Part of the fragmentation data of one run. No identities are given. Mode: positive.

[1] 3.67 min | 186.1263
strong (>30%): 163.1147 181.1244
medium (5-30%): 99.0624 164.1199 170.0431 169.0801 181.9497 93.0327 127.0898 89.0419

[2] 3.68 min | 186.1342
strong (>30%): 163.1139 186.1331
medium (5-30%): 127.0916 181.1314 164.1160 140.9992 124.0863 121.0640 99.0669 169.1104

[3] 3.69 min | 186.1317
strong (>30%): 163.1157 186.1322
medium (5-30%): 145.1033 181.1285 75.0265 151.0219 121.0968 182.1272 107.0513 97.9910

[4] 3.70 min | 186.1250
strong (>30%): 163.1179 181.1222
medium (5-30%): 164.1159 97.9980 181.9538 145.1016 127.0962 77.0054 159.0086 128.0964

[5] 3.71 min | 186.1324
strong (>30%): 186.1296 163.1158 181.1261
medium (5-30%): 164.1159 145.1114 128.1043 93.0342 121.0640 145.1354 165.1067

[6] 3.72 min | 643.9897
strong (>30%): 370.0181 205.0522 468.1301 563.8859 405.2544 508.9884 365.1349 245.1359 393.1444 507.2032

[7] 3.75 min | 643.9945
strong (>30%): 384.9749 281.1346 307.0646 547.1519 360.9946 436.9895 487.0026 261.1547 586.0142 619.1527

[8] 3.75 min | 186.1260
strong (>30%): 163.1145 181.1256
medium (5-30%): 164.1169 127.0923 107.0499 145.1120 125.0878 168.9711 98.9617
weak (<5%): 164.7963

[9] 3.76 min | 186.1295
strong (>30%): 163.1141 186.1320 181.1250
medium (5-30%): 145.1032 79.0212 163.9399 164.1256 121.0527 146.1034 183.0205

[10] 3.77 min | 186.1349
strong (>30%): 163.1138 181.1237
medium (5-30%): 145.1021 164.1199 99.0637 113.0256 180.0159 169.9720 183.1275 177.0116

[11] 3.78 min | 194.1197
strong (>30%): 194.1163
medium (5-30%): 193.1186 193.0854
weak (<5%): 193.3185

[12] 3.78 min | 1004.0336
strong (>30%): 943.9978
medium (5-30%): 324.9832 432.7102 820.6551 455.9675 735.9364 377.8855 622.0029 946.0008 200.9007

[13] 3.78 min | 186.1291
strong (>30%): 186.1311 163.1140
medium (5-30%): 181.1265 127.0926 121.0660 145.1077 135.0792 182.1280 183.1319 164.1195

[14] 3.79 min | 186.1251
strong (>30%): 163.1152 181.1255
medium (5-30%): 145.1046 164.1195 182.1278 109.0604 140.0698 163.8463 141.9867 127.0989

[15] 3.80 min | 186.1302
strong (>30%): 163.1160 186.1306 181.1257
medium (5-30%): 164.1171 145.1065 182.1259 146.9640
weak (<5%): 181.9474 95.0164 128.0900

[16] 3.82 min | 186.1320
strong (>30%): 186.1318 163.1135 181.1255
medium (5-30%): 127.0939 121.0682 164.1152 182.1263 183.1344 162.9910 93.0364

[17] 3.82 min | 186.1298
strong (>30%): 186.1313 163.1138 181.1234
medium (5-30%): 93.0404 145.1038 102.9673 128.1021 181.9502 121.0693 181.1775

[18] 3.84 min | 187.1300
strong (>30%): 163.1133 181.1255
medium (5-30%): 187.1337 145.1029 127.0939 169.0096 119.9710 107.0495 128.0921
weak (<5%): 164.1080

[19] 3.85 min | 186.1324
strong (>30%): 163.1145 186.1307
medium (5-30%): 181.1274 164.1131 127.0930 121.0669 161.0997 182.1259
weak (<5%): 80.0207 107.0848

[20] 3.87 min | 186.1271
strong (>30%): 163.1146 186.1293
medium (5-30%): 181.1250 182.1241 164.1134 145.1083 127.0881 103.0589 177.0164 89.0452

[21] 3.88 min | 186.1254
strong (>30%): 163.1135 186.1274 181.1233
medium (5-30%): 164.1145 177.0202 181.0914 176.0242 182.1246 94.0337 183.1170

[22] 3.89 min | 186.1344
strong (>30%): 163.1163 186.1310
medium (5-30%): 181.1257 164.1185 99.0596 145.1025 127.0932 101.0397
weak (<5%): 79.0216 177.0158

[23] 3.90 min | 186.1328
strong (>30%): 163.1149 181.1255
medium (5-30%): 164.1149 145.1094 128.9544 143.9927 99.0609 77.0033
weak (<5%): 162.9674 175.7963

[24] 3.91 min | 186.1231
strong (>30%): 163.1138
medium (5-30%): 127.0951 145.1014 181.1222 164.1207 93.0356 170.1451 182.1302 100.0635 128.0911

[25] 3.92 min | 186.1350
strong (>30%): 163.1137 181.1241
medium (5-30%): 145.1046 127.0927 164.1248 99.0606 122.0570 75.0232 125.0287 146.1040

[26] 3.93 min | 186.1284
strong (>30%): 163.1147 186.1307
medium (5-30%): 181.1225 127.0927 164.1190 128.0958 165.1138
weak (<5%): 99.0632 158.0107 79.0213

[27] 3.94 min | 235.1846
strong (>30%): 211.9460 86.1026 181.0137 194.9474 230.8771 98.0190 193.0282

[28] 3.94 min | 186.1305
strong (>30%): 163.1145 186.1305 181.1228 127.0919
medium (5-30%): 164.1159 145.1057 125.0603 99.0644 123.0804 97.0457

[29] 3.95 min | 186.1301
strong (>30%): 163.1133 186.1318
medium (5-30%): 164.1187 181.1237 99.0617 145.1039 128.9528
weak (<5%): 127.0974 113.9630 116.9860

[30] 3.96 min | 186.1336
strong (>30%): 163.1152 186.1299 181.1236
medium (5-30%): 164.1170 145.1043 117.0608 174.9709 127.0907 135.0794 90.0474

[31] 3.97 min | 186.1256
strong (>30%): 163.1134 181.1260
medium (5-30%): 127.0922 145.1003 182.1279 164.1108 140.0989 106.9595 127.9856
weak (<5%): 103.0588

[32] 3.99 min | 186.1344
strong (>30%): 163.1152
medium (5-30%): 181.1257 127.0929 164.1134 182.1317 145.1029 165.1113
weak (<5%): 79.0190 135.0842 89.0444

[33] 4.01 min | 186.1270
strong (>30%): 163.1154 181.1282
medium (5-30%): 164.1153 145.1068 121.0668 127.0976 89.0417
weak (<5%): 177.0154 103.0582 163.9397

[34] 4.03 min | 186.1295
strong (>30%): 163.1148 186.1308 181.1245
medium (5-30%): 164.1170 107.0517 182.1311 145.1061
weak (<5%): 117.0756 76.0304 90.0413

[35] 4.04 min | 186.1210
strong (>30%): 163.1149 181.1261
medium (5-30%): 145.1063 121.0658 127.0902 164.1124 75.0294
weak (<5%): 164.1293 165.1140 107.0518

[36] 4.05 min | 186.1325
strong (>30%): 163.1132 186.1292 181.1239
medium (5-30%): 164.1136 182.1230 145.1018
weak (<5%): 127.0920 80.0285 167.0633 79.0236

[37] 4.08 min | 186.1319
strong (>30%): 163.1142 186.1311
medium (5-30%): 181.1250 145.1027 164.1211 99.0604 127.0978
weak (<5%): 182.1341 146.1108 121.0700

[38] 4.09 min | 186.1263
strong (>30%): 163.1145 186.1301 181.1258
medium (5-30%): 145.1009 164.1215 127.0937 144.0020 182.1314
weak (<5%): 121.0711 123.1182

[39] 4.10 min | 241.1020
strong (>30%): 241.1023
medium (5-30%): 222.8911 167.9874
weak (<5%): 155.6174

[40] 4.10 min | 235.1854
strong (>30%): 125.0311 212.9564 177.0481 86.0937 219.1328 140.9958 88.9801 175.0724 198.9703 192.9431

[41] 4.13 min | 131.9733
strong (>30%): 86.0981

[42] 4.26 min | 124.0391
strong (>30%): 90.9495 111.0498

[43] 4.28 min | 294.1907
strong (>30%): 117.0768 204.9173 195.9144 210.8530 269.0176 204.0957 234.9281 255.2625 233.1397 248.0885

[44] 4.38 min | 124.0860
strong (>30%): 124.0863
medium (5-30%): 123.0899 124.0390

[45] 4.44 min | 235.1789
strong (>30%): 235.1824
medium (5-30%): 201.1643 111.0392 211.9824 194.9375 210.9573
weak (<5%): 86.1129

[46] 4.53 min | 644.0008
strong (>30%): 212.9102 176.9693 176.0006 221.1488 308.6799 474.1695 227.9720 559.0503 599.4969 362.8571

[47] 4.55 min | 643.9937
strong (>30%): 183.0559 216.1028 589.0325 439.0952 398.7075
medium (5-30%): 310.9174 282.1306

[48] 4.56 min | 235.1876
strong (>30%): 135.1208 86.0921 210.9514 167.0163 217.1098 229.9980 212.9952

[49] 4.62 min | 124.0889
strong (>30%): 124.0870 124.0385
weak (<5%): 124.3359

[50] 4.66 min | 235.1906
strong (>30%): 189.0862 125.0300 111.0405 176.9741 229.9908 189.1595 86.0959 203.0745
medium (5-30%): 218.0996

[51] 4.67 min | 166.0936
strong (>30%): 166.0955
medium (5-30%): 162.0024 102.9706 120.0819

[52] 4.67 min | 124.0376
strong (>30%): 124.0889 124.0387
medium (5-30%): 123.0933

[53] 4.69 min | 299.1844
strong (>30%): 299.1816
medium (5-30%): 136.0069 191.0772 251.1962 258.2555 239.2309 274.9032 283.2630 275.2582 231.0242

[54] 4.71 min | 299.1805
strong (>30%): 299.1793
medium (5-30%): 240.2423 239.0834 261.1114 263.9206
weak (<5%): 237.0211

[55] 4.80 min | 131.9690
strong (>30%): 86.1005

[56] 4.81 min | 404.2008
strong (>30%): 105.0684 387.1748 267.1207
medium (5-30%): 121.0638 281.0929 383.1486 263.0777 231.0976 165.0237 388.1853

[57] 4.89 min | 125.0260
strong (>30%): 125.0295 84.9618

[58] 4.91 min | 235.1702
strong (>30%): 209.0655 189.1266 117.9982 230.9089

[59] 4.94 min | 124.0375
strong (>30%): 107.0567

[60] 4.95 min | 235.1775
strong (>30%): 235.1806
medium (5-30%): 86.0956 177.9586 207.0349 192.9478 175.0733 99.9837

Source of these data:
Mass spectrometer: maXis
Run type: blank
Dataset: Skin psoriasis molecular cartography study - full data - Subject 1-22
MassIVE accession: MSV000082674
